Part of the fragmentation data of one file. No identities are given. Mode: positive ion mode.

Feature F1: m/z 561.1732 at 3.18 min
287.055; 52
299.074; 68
322.150; 54
331.154; 124
429.210; 36
540.244; 1000
541.248; 284
542.250; 61
545.199; 213
546.203; 64

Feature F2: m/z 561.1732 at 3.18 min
88.078; 204
96.861; 657
101.018; 195
191.153; 188
561.175; 1000

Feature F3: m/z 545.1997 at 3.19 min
163.039; 134
322.149; 99
451.124; 351
465.103; 157
479.082; 1000
480.085; 233
488.082; 137
492.113; 200
540.244; 646
541.247; 179

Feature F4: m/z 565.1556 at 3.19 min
314.175; 106
331.154; 130
424.218; 134
429.174; 361
479.083; 215
485.200; 184
540.245; 1000
541.248; 294
545.200; 138
565.156; 87

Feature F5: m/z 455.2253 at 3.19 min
96.858; 5
293.172; 9
455.226; 1000

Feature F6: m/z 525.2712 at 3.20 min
163.039; 172
322.150; 119
451.124; 169
465.104; 143
479.083; 1000
480.086; 222
488.083; 124
492.114; 203
501.065; 100
525.272; 133

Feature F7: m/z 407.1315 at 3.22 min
137.060; 351
141.958; 345
146.081; 954
177.054; 458
299.073; 461
322.149; 532
355.172; 1000
378.248; 439
402.176; 539
407.131; 534

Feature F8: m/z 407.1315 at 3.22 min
69.948; 109
76.077; 125
96.861; 1000
114.952; 114
180.164; 115
245.057; 155
245.079; 550
296.933; 128
348.231; 123
407.129; 880

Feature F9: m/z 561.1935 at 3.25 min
287.054; 1000
314.174; 280
380.191; 497
385.146; 845
406.242; 232
411.198; 285
449.107; 855
479.081; 348
556.238; 553
561.193; 920

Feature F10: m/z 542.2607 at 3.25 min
96.864; 38
137.060; 1000
181.086; 142

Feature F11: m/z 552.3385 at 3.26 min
54.923; 285
65.925; 399
89.079; 335
96.860; 693
115.040; 444
177.165; 716
213.186; 1000
244.898; 316
263.069; 323
331.902; 321

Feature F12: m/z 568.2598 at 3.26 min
355.173; 62
380.192; 73
385.147; 145
411.199; 87
449.108; 220
463.124; 1000
464.127; 246
485.106; 67
566.245; 226
568.260; 79

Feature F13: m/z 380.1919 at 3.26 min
380.192; 1000

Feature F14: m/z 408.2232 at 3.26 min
92.112; 110
96.860; 672
165.091; 150
183.102; 202
201.113; 345
311.987; 125
408.223; 1000

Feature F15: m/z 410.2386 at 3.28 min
410.239; 1000

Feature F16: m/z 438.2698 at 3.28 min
410.239; 292
411.242; 54
415.194; 1000
416.197; 200
417.199; 36
438.270; 209

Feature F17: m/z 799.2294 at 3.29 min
147.044; 859
163.039; 517
279.050; 498
295.045; 511
424.234; 382
463.088; 1000
476.119; 979
479.083; 603
595.167; 873
799.230; 556

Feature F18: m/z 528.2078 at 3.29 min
147.044; 136
163.039; 205
279.050; 168
295.045; 200
451.123; 1000
452.127; 226
473.105; 169
476.118; 368
479.082; 336
496.181; 289

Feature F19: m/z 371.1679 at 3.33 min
349.186; 116
371.168; 1000

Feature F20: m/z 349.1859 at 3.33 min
349.186; 1000

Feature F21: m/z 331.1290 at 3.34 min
96.859; 234
96.866; 120
151.076; 178
229.098; 66
243.113; 59
257.092; 60
285.122; 60
287.129; 102
313.120; 101
331.129; 1000

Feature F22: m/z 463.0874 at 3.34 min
463.087; 1000

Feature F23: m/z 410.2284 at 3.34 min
365.171; 1000
387.153; 138
410.228; 364

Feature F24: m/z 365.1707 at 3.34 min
365.171; 1000

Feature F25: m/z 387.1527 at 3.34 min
365.171; 1000
387.153; 138

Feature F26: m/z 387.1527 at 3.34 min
96.860; 63
165.092; 40
206.043; 489
207.139; 19
220.058; 18
221.067; 109
234.074; 186
387.154; 1000

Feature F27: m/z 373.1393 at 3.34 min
58.034; 98
96.859; 197
96.865; 172
136.834; 110
188.035; 1000
237.047; 108
308.871; 103
323.102; 143
337.654; 98
341.114; 793

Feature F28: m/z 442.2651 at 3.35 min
414.234; 1000
415.237; 168
442.265; 249

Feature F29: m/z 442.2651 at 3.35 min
60.492; 141
69.087; 149
72.364; 325
72.368; 316
96.862; 1000
127.202; 150
134.398; 138

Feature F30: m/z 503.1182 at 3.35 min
146.081; 631
219.102; 511
287.055; 187
406.243; 274
449.108; 1000
450.111; 232
463.087; 420
471.090; 277
487.215; 196
503.118; 442
